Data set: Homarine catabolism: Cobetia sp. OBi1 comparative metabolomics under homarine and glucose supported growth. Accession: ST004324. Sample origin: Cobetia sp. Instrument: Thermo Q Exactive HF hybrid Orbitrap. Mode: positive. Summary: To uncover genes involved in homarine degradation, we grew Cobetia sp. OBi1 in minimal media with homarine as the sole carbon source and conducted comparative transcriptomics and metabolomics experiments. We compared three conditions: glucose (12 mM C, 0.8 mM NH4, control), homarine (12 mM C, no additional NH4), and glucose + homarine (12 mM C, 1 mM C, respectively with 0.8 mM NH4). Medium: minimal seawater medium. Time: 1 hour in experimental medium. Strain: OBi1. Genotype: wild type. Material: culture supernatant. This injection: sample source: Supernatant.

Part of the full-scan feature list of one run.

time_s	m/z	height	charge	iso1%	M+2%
294	231.252	2.7e4	-	-	-
294	120.056	2.7e4	-	-	-
294	180.102	2.4e4	-	-	-
294	156.139	2.1e4	-	-	-
294	164.067	1.9e4	-	-	-
295	188.129	2.2e4	-	-	-
295	198.186	2.1e4	-	-	-
296	225.033	1.2e5	-	-	-
296	407.051	3.6e4	-	-	-
296	82.053	3.6e4	-	-	-
296	123.942	2.0e4	-	-	-
297	141.066	5.5e4	-	-	-
297	193.134	3.1e4	-	-	-
297	134.097	3.0e4	-	-	-
297	314.147	2.6e4	-	-	-
297	125.060	2.4e4	-	-	-
297	154.087	2.2e4	-	-	-
297	73.085	2.0e4	-	-	-
298	295.026	3.1e4	-	-	-
298	149.060	2.1e4	-	-	-
299	316.285	2.7e4	-	-	-
299	126.078	2.7e4	-	-	-
299	187.051	2.3e4	-	-	-
299	382.176	2.2e4	-	-	-
299	195.088	1.9e4	-	-	-
300	111.067	1.2e5	-	-	-
300	343.174	3.2e4	-	-	-
300	113.060	2.1e4	-	-	-
300	355.103	1.8e4	-	-	-
301	489.088	2.0e4	-	-	-
301	406.057	1.9e4	-	-	-
301	175.098	1.9e4	-	-	-
302	208.170	2.9e4	-	-	-
302	210.029	2.8e4	-	-	-
302	116.127	2.2e4	-	-	-
302	219.048	1.8e4	-	-	-
303	464.374	6.2e4	-	-	-
303	279.125	5.5e4	-	-	-
303	100.040	3.4e4	-	-	-
303	205.061	3.3e4	-	-	-
303	170.027	2.4e4	-	-	-
303	141.102	2.1e4	-	-	-
303	84.081	2.6e4	-	-	-
303	127.062	2.3e4	-	-	-
303	213.094	2.1e4	-	-	-
303	169.134	1.8e4	-	-	-
303	182.191	1.8e4	-	-	-
304	114.067	7.0e4	-	-	-
304	294.207	3.2e4	-	-	-
304	133.076	2.7e4	-	-	-
304	182.118	1.8e4	-	-	-
305	97.051	2.6e4	-	-	-
306	114.055	7.1e4	-	-	-
306	230.045	6.8e4	-	-	-
306	117.066	3.4e4	-	-	-
306	332.186	2.7e4	-	-	-
306	146.118	2.6e4	-	-	-
306	384.403	2.3e4	-	-	-
306	209.154	2.0e4	-	-	-
307	242.045	4.5e4	-	-	-
307	166.073	4.0e4	-	-	-
307	137.108	3.9e4	-	-	-
307	153.066	3.3e4	-	-	-
308	383.196	8.8e4	-	-	-
308	126.103	3.0e4	-	-	-
308	202.217	2.9e4	-	-	-
309	663.455	3.0e4	-	-	-
309	126.078	2.7e4	-	-	-
309	288.254	1.9e4	-	-	-
310	183.018	2.2e4	-	-	-
311	82.066	1.0e5	-	-	-
311	217.089	3.6e4	-	-	-
312	440.136	4.6e4	-	-	-
312	200.969	3.2e4	-	-	-
312	154.086	2.6e4	-	-	-
313	133.064	3.4e4	-	-	-
313	226.054	2.9e4	-	-	-
313	340.349	2.8e4	-	-	-
313	84.045	2.7e4	-	-	-
313	95.050	2.6e4	-	-	-
313	109.102	2.3e4	-	-	-
314	203.045	1.2e5	-	-	-
314	187.145	3.8e4	-	-	-
314	235.913	2.2e4	-	-	-
314	379.141	1.7e4	-	-	-
314	314.092	3.9e4	-	-	-
315	105.045	7.1e4	-	-	-
315	314.147	3.0e4	-	-	-
315	384.359	2.7e4	-	-	-
315	282.031	2.2e4	-	-	-
315	68.050	2.1e4	-	-	-
316	244.191	3.2e4	-	-	-
316	144.081	3.2e4	-	-	-
316	128.107	3.0e4	-	-	-
316	287.008	2.8e4	-	-	-
316	220.170	2.6e4	-	-	-
316	428.276	2.6e4	-	-	-
316	153.066	2.1e4	-	-	-
317	203.101	2.8e4	-	-	-
317	330.265	2.2e4	-	-	-
318	138.103	4.0e4	-	-	-
318	95.086	3.5e4	-	-	-
318	126.077	3.3e4	-	-	-
318	133.106	3.2e4	-	-	-
318	365.317	2.7e4	-	-	-
318	245.981	2.4e4	-	-	-
319	132.066	1.2e5	-	-	-
319	376.141	8.0e4	-	-	-
319	449.338	6.0e4	-	-	-
319	230.093	3.5e4	-	-	-
319	195.088	3.3e4	-	-	-
319	229.073	2.7e4	-	-	-
320	302.306	3.7e4	-	-	-
320	275.278	3.6e4	-	-	-
320	251.985	3.2e4	-	-	-
320	186.953	2.7e4	-	-	-
321	105.045	7.6e4	-	-	-
321	181.109	5.2e4	-	-	-
322	279.061	7.6e4	-	-	-
322	240.104	7.2e4	-	-	-
322	65.027	4.5e4	-	-	-
322	342.108	4.2e4	-	-	-
322	680.481	4.0e4	-	-	-
322	384.404	3.2e4	-	-	-
322	211.011	3.0e4	-	-	-
323	288.290	6.1e4	-	-	-
323	66.035	4.7e4	-	-	-
323	137.054	4.7e4	-	-	-
323	343.155	3.9e4	-	-	-
323	60.058	7.2e4	-	-	-
323	141.510	6.2e4	-	-	-
323	460.270	5.9e4	-	-	-
323	312.041	4.7e4	-	-	-
323	709.515	2.6e4	-	-	-
323	117.111	2.5e4	-	-	-
324	75.101	1.6e5	-	-	-
324	163.059	5.3e4	-	-	-
324	227.404	5.2e4	-	-	-
324	286.160	4.0e4	-	-	-
324	210.029	3.4e4	-	-	-
325	105.045	6.9e4	-	-	-
325	67.042	5.3e4	-	-	-
325	189.087	5.1e4	-	-	-
325	257.153	4.5e4	-	-	-
325	287.008	3.3e4	-	-	-
327	174.149	6.3e4	-	-	-
327	285.201	5.7e4	-	-	-
327	142.123	3.9e4	-	-	-
327	158.986	3.7e4	-	-	-
327	82.053	3.2e4	-	-	-
327	123.946	3.0e4	-	-	-
328	395.078	6.3e4	-	-	-
328	520.356	5.7e4	-	-	-
328	91.042	3.8e4	-	-	-
328	139.087	3.7e4	-	-	-
328	123.041	2.8e4	-	-	-
329	112.062	1.6e5	-	-	-
329	141.510	6.6e4	-	-	-
329	140.054	6.3e4	-	-	-
329	148.087	4.0e4	-	-	-
330	258.040	7.0e4	-	-	-
331	139.059	9.0e4	-	-	-
331	121.040	5.6e4	-	-	-
331	141.198	4.7e4	-	-	-
331	244.191	3.7e4	-	-	-
332	358.202	8.5e4	-	-	-
332	340.268	6.7e4	-	-	-
332	136.022	6.5e4	-	-	-
332	312.230	5.8e4	-	-	-
332	143.155	5.8e4	-	-	-
332	158.166	5.2e4	-	-	-
332	167.155	4.7e4	-	-	-
332	217.108	4.3e4	-	-	-
332	226.054	3.5e4	-	-	-
332	115.087	3.2e4	-	-	-
333	274.274	1.6e5	-	-	-
333	120.056	5.8e4	-	-	-
333	326.175	5.3e4	-	-	-
333	78.035	5.1e4	-	-	-
333	79.042	4.4e4	-	-	-
333	189.114	3.9e4	-	-	-
334	105.045	9.3e4	-	-	-
334	148.113	5.1e4	-	-	-
334	91.030	1.6e5	-	-	-
334	228.233	5.4e4	-	-	-
334	148.087	4.9e4	-	-	-
334	104.037	3.8e4	-	-	-
334	246.243	3.2e4	-	-	-
335	227.406	6.0e4	-	-	-
335	96.077	5.3e4	-	-	-
335	295.026	5.1e4	-	-	-
335	181.109	4.1e4	-	-	-
335	181.998	3.1e4	-	-	-
336	119.061	1.2e5	-	-	-
336	131.118	1.1e5	-	-	-
336	449.338	7.6e4	-	-	-
336	388.212	5.4e4	-	-	-
336	263.083	3.6e4	-	-	-
336	102.067	3.4e4	-	-	-
336	107.071	3.4e4	-	-	-
